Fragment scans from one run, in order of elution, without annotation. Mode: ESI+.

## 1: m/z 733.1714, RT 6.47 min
```
#1 184.074   100
#2 185.077   21
#3 186.077   4
#4 714.600   3
```

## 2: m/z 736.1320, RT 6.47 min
```
#1 86.098   2
#2 125.000   5
#3 184.074   100
#4 185.076   35
#5 186.078   11
#6 732.613   7
#7 733.228   2
#8 733.615   14
#9 734.230   4
```

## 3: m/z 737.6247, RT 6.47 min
```
#1 125.000   2
#2 184.074   100
#3 185.077   40
#4 186.078   29
#5 187.081   4
#6 735.226   5
#7 735.574   12
```

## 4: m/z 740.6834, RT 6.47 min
```
#1 184.074   40
#2 185.076   17
#3 186.079   14
#4 599.500   3
#5 737.580   100
```

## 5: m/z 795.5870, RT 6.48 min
```
#1 146.981   3
#2 385.276   4
#3 551.501   7
#4 573.485   16
#5 579.535   58
#6 606.556   2
#7 697.477   23
#8 737.570   2
#9 756.552   100
#10 778.560   10
#11 795.588   9
```

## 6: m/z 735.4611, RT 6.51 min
```
#1 86.098   5
#2 125.000   11
#3 184.073   100
#4 184.856   10
#5 184.965   6
#6 185.075   49
#7 478.330   3
#8 479.333   5
#9 496.339   5
#10 497.344   8
#11 552.508   4
#12 733.232   23
```

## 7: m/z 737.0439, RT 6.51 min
```
#1 125.000   4
#2 184.074   100
#3 185.077   31
#4 186.078   15
```

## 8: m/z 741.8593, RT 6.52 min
```
#1 184.074   40
#2 185.077   13
#3 186.079   8
#4 601.522   13
#5 736.578   100
#6 737.580   96
```

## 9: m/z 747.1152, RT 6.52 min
```
#1 184.073   29
#2 185.077   6
#3 186.081   2
#4 385.273   3
#5 490.268   3
#6 600.505   2
#7 601.520   42
#8 734.566   4
#9 735.579   7
#10 736.571   100
#11 737.579   81
#12 741.574   5
#13 742.555   31
```

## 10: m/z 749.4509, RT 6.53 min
```
#1 266.285   4
#2 267.288   3
#3 279.269   5
#4 280.272   4
#5 364.261   51
#6 365.265   39
#7 385.274   82
#8 386.277   100
#9 508.283   6
#10 509.286   10
#11 607.508   4
#12 608.512   50
#13 731.522   8
#14 747.141   4
```

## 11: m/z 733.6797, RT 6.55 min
```
#1 184.074   100
#2 185.078   15
#3 186.078   4
#4 715.606   2
```

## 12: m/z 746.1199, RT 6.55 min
```
#1 184.074   51
#2 185.078   7
#3 733.608   92
#4 734.565   100
```

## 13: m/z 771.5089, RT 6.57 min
```
#1 146.982   2
#2 184.074   28
#3 577.518   4
#4 599.503   8
#5 629.540   6
#6 723.495   9
#7 760.586   100
#8 761.583   21
#9 762.593   10
#10 763.591   5
#11 771.513   4
```

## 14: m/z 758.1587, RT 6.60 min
```
#1 184.074   100
#2 185.078   5
#3 609.527   41
#4 739.612   3
#5 750.538   29
```

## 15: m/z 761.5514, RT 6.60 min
```
#1 86.098   4
#2 125.001   10
#3 184.074   100
#4 184.857   9
#5 184.966   6
#6 185.076   43
#7 496.341   3
#8 497.344   5
#9 505.347   3
#10 523.358   2
#11 578.522   4
#12 757.631   4
#13 758.629   4
#14 759.165   24
```

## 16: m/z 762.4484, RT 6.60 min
```
#1 125.001   5
#2 184.074   100
#3 185.077   42
#4 186.078   20
#5 497.339   2
#6 760.166   9
```

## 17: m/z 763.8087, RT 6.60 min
```
#1 125.001   2
#2 184.074   100
#3 185.077   39
#4 186.079   26
#5 187.081   3
#6 761.157   5
```

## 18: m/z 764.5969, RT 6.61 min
```
#1 125.001   1
#2 184.075   27
#3 185.077   11
#4 186.079   11
#5 187.082   2
#6 579.535   11
#7 623.503   5
#8 762.593   1
#9 764.596   100
```

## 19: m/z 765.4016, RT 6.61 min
```
#1 184.074   50
#2 185.077   25
#3 186.078   28
#4 187.083   8
#5 579.531   56
#6 580.534   25
#7 623.504   23
#8 624.504   11
#9 763.594   100
```

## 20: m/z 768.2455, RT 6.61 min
```
#1 184.074   35
#2 185.078   3
#3 186.079   4
#4 579.531   19
#5 580.534   20
#6 623.502   6
#7 624.511   9
#8 627.534   97
#9 763.597   27
#10 764.531   3
#11 764.599   100
#12 765.525   6
#13 765.600   48
```

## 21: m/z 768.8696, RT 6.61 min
```
#1 184.074   37
#2 323.294   2
#3 579.539   7
#4 580.539   6
#5 624.510   2
#6 627.537   100
#7 628.547   3
#8 760.590   19
#9 763.596   10
#10 764.596   35
#11 765.603   17
```

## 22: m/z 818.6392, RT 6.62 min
```
#1 184.073   12
#2 292.301   2
#3 385.275   59
#4 390.277   25
#5 508.284   3
#6 627.537   3
#7 633.523   19
#8 677.541   2
#9 760.584   65
#10 768.580   7
#11 774.544   100
#12 818.637   20
```

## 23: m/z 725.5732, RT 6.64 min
```
#1 203.180   5
#2 266.285   5
#3 279.270   5
#4 280.272   4
#5 361.275   82
#6 362.279   100
#7 364.263   59
#8 365.266   48
#9 484.283   7
#10 485.287   11
#11 583.507   5
#12 584.513   59
#13 707.521   9
#14 723.218   4
```

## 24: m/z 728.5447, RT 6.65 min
```
#1 266.287   4
#2 267.288   4
#3 361.275   35
#4 362.276   49
#5 363.280   6
#6 364.265   25
#7 365.266   21
#8 584.514   21
#9 585.522   5
#10 586.527   6
#11 587.531   37
#12 707.527   4
#13 725.529   100
#14 728.545   87
```

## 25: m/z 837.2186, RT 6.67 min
```
#1 125.000   3
#2 184.074   100
#3 185.077   38
#4 186.078   23
#5 187.081   3
#6 652.538   9
#7 728.543   4
#8 834.940   7
```

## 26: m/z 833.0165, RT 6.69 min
```
#1 184.074   41
#2 649.514   2
#3 773.519   3
#4 786.600   100
#5 809.583   2
```

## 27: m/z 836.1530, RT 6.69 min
```
#1 125.001   4
#2 184.074   100
#3 185.077   30
#4 186.078   9
#5 651.537   12
#6 786.605   4
#7 833.581   2
#8 833.943   7
```

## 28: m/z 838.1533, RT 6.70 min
```
#1 184.074   60
#2 185.077   19
#3 186.079   12
#4 651.539   4
#5 652.540   2
#6 653.547   17
#7 835.607   21
#8 836.612   100
```

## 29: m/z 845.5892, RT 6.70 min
```
#1 184.074   23
#2 185.077   4
#3 186.078   2
#4 653.548   9
#5 673.518   2
#6 786.604   6
#7 787.607   82
#8 797.509   2
#9 834.603   18
#10 835.605   5
#11 836.610   9
#12 837.612   28
#13 838.543   3
#14 838.616   100
```

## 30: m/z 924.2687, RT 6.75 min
```
#1 299.063   2
#2 355.071   9
#3 359.029   3
#4 371.101   10
#5 387.290   21
#6 390.278   8
#7 429.089   8
#8 445.122   6
#9 635.537   41
#10 651.532   4
#11 718.572   2
#12 776.561   100
#13 889.234   4
#14 924.264   43
```

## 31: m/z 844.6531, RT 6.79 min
```
#1 184.073   40
#2 651.533   37
#3 703.567   5
#4 762.598   4
#5 786.602   76
#6 810.602   100
#7 820.598   51
```

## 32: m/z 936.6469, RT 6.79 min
```
#1 184.074   21
#2 727.570   5
#3 786.600   9
#4 810.603   100
#5 820.590   2
#6 860.616   20
#7 868.651   22
#8 936.649   67
```

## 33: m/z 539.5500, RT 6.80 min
```
#1 252.270   3
#2 253.272   4
#3 264.269   35
#4 265.273   38
#5 282.280   4
#6 283.283   5
#7 491.499   3
#8 503.502   10
#9 521.512   100
```

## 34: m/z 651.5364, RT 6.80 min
```
#1 131.086   1
#2 252.269   1
#3 253.273   1
#4 264.270   9
#5 265.273   11
#6 282.281   1
#7 283.285   2
#8 341.309   1
#9 491.499   1
#10 503.505   2
#11 521.514   21
#12 539.521   3
#13 649.462   1
#14 651.536   100
```

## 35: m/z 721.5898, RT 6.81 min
```
#1 184.074   28
#2 185.077   6
#3 186.078   3
#4 521.516   5
#5 580.532   3
#6 651.535   78
#7 721.588   100
```

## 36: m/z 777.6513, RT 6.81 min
```
#1 184.074   42
#2 383.260   2
#3 636.543   4
#4 651.535   5
#5 719.580   8
#6 721.582   12
#7 774.600   100
#8 777.642   62
```

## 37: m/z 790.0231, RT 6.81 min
```
#1 184.075   39
#2 185.076   4
#3 186.079   2
#4 361.273   2
#5 387.291   3
#6 388.297   4
#7 390.276   2
#8 605.547   4
#9 636.543   7
#10 719.576   16
#11 721.591   8
#12 774.599   87
#13 777.543   13
#14 777.643   100
```

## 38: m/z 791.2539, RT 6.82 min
```
#1 184.074   13
#2 185.076   3
#3 605.557   9
#4 606.550   12
#5 636.547   6
#6 649.515   3
#7 650.522   5
#8 651.535   34
#9 719.576   9
#10 721.585   5
#11 774.593   70
#12 777.643   100
#13 789.610   13
```

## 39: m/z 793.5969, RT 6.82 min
```
#1 341.305   6
#2 342.309   5
#3 354.280   3
#4 355.283   4
#5 386.278   4
#6 650.462   7
#7 651.533   54
#8 652.536   100
#9 653.614   12
#10 654.011   13
#11 654.222   10
#12 654.403   13
#13 654.596   9
#14 791.030   5
```

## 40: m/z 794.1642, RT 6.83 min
```
#1 651.535   24
#2 652.538   77
#3 653.540   100
```

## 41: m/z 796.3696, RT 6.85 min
```
#1 184.073   12
#2 185.078   3
#3 341.306   2
#4 385.275   5
#5 607.565   80
#6 627.534   22
#7 652.536   4
#8 653.541   35
#9 654.544   25
#10 655.548   100
#11 737.511   4
#12 762.519   2
#13 762.591   67
#14 779.582   6
```

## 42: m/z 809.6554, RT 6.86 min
```
#1 184.073   20
#2 607.564   41
#3 626.523   3
#4 627.535   12
#5 652.537   2
#6 653.539   17
#7 654.544   13
#8 655.548   50
#9 737.510   2
#10 750.518   4
#11 762.584   2
#12 779.578   2
#13 796.575   100
```

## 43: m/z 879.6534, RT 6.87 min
```
#1 184.073   11
#2 607.566   7
#3 651.532   25
#4 653.543   3
#5 654.542   3
#6 655.550   9
#7 750.510   5
#8 792.552   27
#9 796.579   22
#10 809.592   100
#11 810.603   6
```

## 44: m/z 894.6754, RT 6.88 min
```
#1 184.073   13
#2 651.534   16
#3 753.581   59
#4 792.554   17
#5 796.575   5
#6 809.593   16
#7 809.662   4
#8 810.602   3
#9 836.615   100
#10 879.591   26
```

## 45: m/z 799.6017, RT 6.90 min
```
#1 125.001   4
#2 184.074   100
#3 445.273   2
#4 480.347   6
#5 504.350   11
#6 603.535   56
#7 744.592   100
```

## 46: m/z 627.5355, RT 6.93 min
```
#1 250.254   5
#2 262.254   59
#3 280.263   8
#4 301.139   4
#5 341.305   12
#6 528.518   9
#7 546.526   100
#8 627.534   83
```

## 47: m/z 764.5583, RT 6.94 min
```
#1 184.073   5
#2 361.277   2
#3 363.290   28
#4 378.278   5
#5 387.290   12
#6 390.278   13
#7 579.536   26
#8 611.542   52
#9 623.514   23
#10 746.607   39
#11 752.560   100
#12 764.562   80
```

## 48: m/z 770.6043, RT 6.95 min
```
#1 184.074   6
#2 341.306   14
#3 342.310   5
#4 343.312   3
#5 627.537   58
#6 628.540   14
#7 629.543   100
#8 768.566   2
```

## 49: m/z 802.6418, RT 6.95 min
```
#1 184.073   25
#2 185.076   2
#3 364.261   2
#4 385.275   2
#5 390.276   7
#6 413.306   18
#7 627.530   3
#8 628.537   4
#9 629.543   31
#10 635.538   4
#11 661.557   4
#12 744.591   100
#13 770.570   26
#14 776.602   69
```

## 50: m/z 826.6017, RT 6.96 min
```
#1 184.073   22
#2 390.276   5
#3 413.309   13
#4 627.532   9
#5 629.542   12
#6 661.556   4
#7 744.591   100
#8 768.555   8
#9 770.567   9
#10 776.583   34
#11 802.593   55
#12 826.607   24
```

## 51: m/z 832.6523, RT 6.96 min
```
#1 184.072   21
#2 390.279   4
#3 413.303   9
#4 627.535   18
#5 629.540   9
#6 661.555   4
#7 744.588   100
#8 768.552   14
#9 770.577   7
#10 774.603   38
#11 776.565   9
#12 776.608   21
#13 802.583   61
#14 826.606   43
```

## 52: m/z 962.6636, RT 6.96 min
```
#1 184.073   25
#2 413.306   2
#3 627.539   7
#4 744.591   36
#5 745.587   4
#6 768.553   5
#7 770.573   5
#8 773.512   4
#9 774.602   26
#10 776.590   11
#11 802.597   22
#12 826.612   14
#13 832.578   57
#14 962.667   100
```

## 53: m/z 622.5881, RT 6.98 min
```
#1 59.063   20
#2 413.265   8
#3 546.531   2
#4 586.518   100
#5 622.589   73
```

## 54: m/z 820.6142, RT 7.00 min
```
#1 184.073   20
#2 623.501   3
#3 679.565   2
#4 747.611   13
#5 762.601   100
```

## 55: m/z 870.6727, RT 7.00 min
```
#1 184.073   29
#2 623.501   4
#3 679.563   2
#4 762.603   100
#5 812.616   90
#6 820.630   51
#7 870.666   28
```

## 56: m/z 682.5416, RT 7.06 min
```
#1 252.267   8
#2 264.269   100
#3 282.280   12
#4 337.273   6
#5 385.284   3
#6 516.517   3
#7 534.520   5
#8 534.543   4
#9 537.523   14
#10 549.315   3
#11 580.550   2
#12 661.439   13
#13 678.550   10
#14 682.536   8
```

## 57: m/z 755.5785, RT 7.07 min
```
#1 266.286   5
#2 279.270   5
#3 311.259   2
#4 313.274   26
#5 339.290   93
#6 364.263   31
#7 390.279   11
#8 392.299   2
#9 462.299   2
#10 561.525   25
#11 614.559   26
#12 684.538   4
#13 702.546   100
#14 755.581   32
```

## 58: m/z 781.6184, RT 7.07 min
```
#1 266.281   3
#2 313.275   11
#3 339.288   54
#4 364.264   17
#5 390.282   5
#6 390.309   3
#7 391.312   3
#8 561.528   18
#9 613.543   5
#10 614.557   59
#11 684.535   4
#12 702.541   100
#13 722.548   4
#14 755.575   63
```

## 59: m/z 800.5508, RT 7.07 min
```
#1 184.074   8
#2 339.291   8
#3 364.262   3
#4 561.522   4
#5 598.552   2
#6 614.562   14
#7 659.534   2
#8 702.542   26
#9 722.550   3
#10 741.483   6
#11 755.576   15
#12 757.508   6
#13 781.605   19
#14 800.556   100
```

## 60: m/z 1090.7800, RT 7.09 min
```
#1 184.073   14
#2 762.601   4
#3 800.561   2
#4 838.632   29
#5 862.635   85
#6 1090.786   100
```

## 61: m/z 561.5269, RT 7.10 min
```
#1 121.098   90
#2 121.110   23
#3 149.133   100
```

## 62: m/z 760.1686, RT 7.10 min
```
#1 184.074   100
#2 185.077   7
#3 574.518   94
#4 639.634   10
```

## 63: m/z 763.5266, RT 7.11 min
```
#1 86.098   2
#2 125.000   5
#3 184.074   100
#4 184.962   5
#5 185.076   30
#6 525.376   3
#7 574.525   2
#8 760.607   10
#9 761.173   13
```

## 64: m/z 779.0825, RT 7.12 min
```
#1 294.316   5
#2 307.299   4
#3 385.274   38
#4 386.277   17
#5 387.281   16
#6 388.283   6
#7 390.301   5
#8 392.293   19
#9 393.296   9
#10 394.298   7
#11 635.540   7
#12 637.555   28
#13 638.559   100
#14 776.558   6
```

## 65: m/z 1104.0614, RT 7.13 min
```
#1 125.000   3
#2 184.074   68
#3 264.270   5
#4 506.362   2
#5 516.515   3
#6 524.374   4
#7 534.525   67
#8 552.534   37
#9 605.554   3
#10 788.618   100
#11 1104.061   19
```

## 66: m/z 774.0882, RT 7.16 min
```
#1 184.074   3
#2 629.551   100
#3 633.526   5
#4 731.500   13
#5 770.572   70
```

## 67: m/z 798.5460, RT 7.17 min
```
#1 184.073   7
#2 629.554   14
#3 633.522   5
#4 657.565   7
#5 731.498   16
#6 755.497   7
#7 770.573   13
#8 774.538   100
#9 788.622   4
#10 789.620   8
#11 790.625   6
#12 798.542   65
```

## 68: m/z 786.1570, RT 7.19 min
```
#1 184.074   14
#2 387.290   8
#3 637.558   100
#4 778.580   33
```

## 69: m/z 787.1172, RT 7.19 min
```
#1 184.074   51
#2 185.077   7
#3 387.290   4
#4 637.557   100
#5 778.574   40
```

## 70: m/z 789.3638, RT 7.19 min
```
#1 86.098   3
#2 125.000   8
#3 184.073   100
#4 184.857   5
#5 184.962   4
#6 185.075   33
#7 524.371   3
#8 525.376   4
#9 606.554   2
#10 637.559   4
#11 778.575   2
#12 786.657   5
#13 787.107   19
#14 787.650   3
```

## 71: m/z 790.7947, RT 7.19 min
```
#1 125.000   4
#2 184.073   100
#3 185.076   42
#4 186.078   19
#5 525.370   2
#6 788.108   10
```

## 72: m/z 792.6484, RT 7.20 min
```
#1 184.074   55
#2 185.077   20
#3 186.078   13
#4 651.536   36
#5 790.627   100
```

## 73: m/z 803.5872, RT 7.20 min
```
#1 184.072   4
#2 579.534   29
#3 605.555   3
#4 651.534   34
#5 653.551   73
#6 790.626   30
#7 792.558   17
#8 792.632   100
#9 794.576   76
```

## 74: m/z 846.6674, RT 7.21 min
```
#1 184.074   13
#2 679.567   3
#3 762.603   2
#4 788.617   100
#5 820.591   3
#6 846.671   25
```

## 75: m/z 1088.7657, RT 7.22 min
```
#1 184.074   11
#2 788.619   53
#3 846.665   7
#4 1088.771   100
```

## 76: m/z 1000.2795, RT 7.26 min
```
#1 184.075   3
#2 299.062   2
#3 355.072   6
#4 359.031   2
#5 371.104   6
#6 429.092   4
#7 445.120   4
#8 790.498   2
#9 814.633   100
#10 998.291   19
#11 998.625   2
#12 1000.292   23
```

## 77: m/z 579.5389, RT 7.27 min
```
#1 143.016   25
#2 161.026   3
#3 253.256   2
#4 262.252   2
#5 263.260   2
#6 301.141   18
#7 329.216   27
#8 347.228   3
#9 449.341   7
#10 515.414   51
#11 532.353   2
#12 532.442   12
#13 561.544   7
#14 579.538   100
```

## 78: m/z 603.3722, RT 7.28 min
```
#1 143.016   2
#2 301.142   16
#3 329.215   15
#4 449.343   3
#5 515.412   35
#6 532.436   7
#7 561.539   4
#8 579.435   3
#9 579.536   100
```

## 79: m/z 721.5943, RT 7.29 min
```
#1 579.535   8
#2 580.538   100
#3 608.326   11
```

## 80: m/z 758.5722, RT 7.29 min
```
#1 184.073   8
#2 264.268   2
#3 265.273   3
#4 385.274   5
#5 413.305   10
#6 577.574   3
#7 578.574   8
#8 579.534   7
#9 580.539   100
#10 721.558   45
#11 723.534   2
#12 740.632   26
#13 741.545   4
#14 758.575   82
```

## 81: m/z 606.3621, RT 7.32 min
```
#1 215.144   16
#2 223.053   36
#3 224.056   19
#4 271.207   33
#5 272.210   44
#6 279.116   100
#7 280.119   84
#8 297.127   18
#9 335.179   71
#10 336.183   91
#11 494.194   21
#12 523.473   15
#13 535.336   23
#14 550.257   37
```

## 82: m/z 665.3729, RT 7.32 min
```
#1 215.143   5
#2 223.053   16
#3 224.056   9
#4 271.203   9
#5 272.209   9
#6 279.115   32
#7 280.119   26
#8 297.125   6
#9 335.179   6
#10 336.180   10
#11 344.091   5
#12 494.195   4
#13 606.320   100
#14 623.326   5
```

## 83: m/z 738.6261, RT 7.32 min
```
#1 223.052   5
#2 264.269   6
#3 271.208   4
#4 272.211   5
#5 279.115   13
#6 280.120   12
#7 335.181   4
#8 550.256   5
#9 605.316   9
#10 606.316   100
#11 623.325   13
#12 665.504   13
#13 665.615   4
#14 738.621   62
```

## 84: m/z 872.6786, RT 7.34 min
```
#1 184.074   15
#2 655.571   3
#3 677.549   8
#4 760.591   13
#5 775.528   6
#6 805.679   100
#7 814.632   38
#8 818.570   75
#9 818.654   7
#10 872.686   12
```

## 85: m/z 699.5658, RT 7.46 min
```
#1 59.063   12
#2 549.490   2
#3 579.533   3
#4 601.513   4
#5 641.500   3
#6 664.496   100
#7 664.616   3
#8 679.364   11
#9 679.470   39
#10 679.637   6
#11 699.567   26
```

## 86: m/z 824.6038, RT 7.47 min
```
#1 184.073   5
#2 385.276   3
#3 392.293   10
#4 413.306   24
#5 641.543   5
#6 663.570   9
#7 683.582   14
#8 748.525   6
#9 765.538   6
#10 804.597   100
```

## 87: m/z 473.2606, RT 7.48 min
```
#1 59.064   100
#2 175.132   26
#3 193.143   3
#4 233.172   7
#5 301.143   9
#6 309.137   4
#7 309.164   8
#8 309.231   27
#9 425.310   58
#10 442.315   10
#11 442.340   67
#12 473.261   88
```

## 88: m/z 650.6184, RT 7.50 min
```
#1 59.063   14
#2 639.498   100
#3 650.621   65
```

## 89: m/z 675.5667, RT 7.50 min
```
#1 59.063   26
#2 574.555   5
#3 639.497   74
#4 650.621   100
#5 675.566   37
```

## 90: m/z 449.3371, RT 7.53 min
```
#1 59.063   21
#2 149.024   100
#3 167.034   9
#4 279.161   5
#5 391.286   18
#6 449.337   7
```

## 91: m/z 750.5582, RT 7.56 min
```
#1 88.113   10
#2 721.510   36
#3 748.179   1
#4 750.560   100
```

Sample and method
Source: Mus musculus
Time: 1 year old
Sex: male
Material: retinal tissue
Method: QTOF positive mode
Study: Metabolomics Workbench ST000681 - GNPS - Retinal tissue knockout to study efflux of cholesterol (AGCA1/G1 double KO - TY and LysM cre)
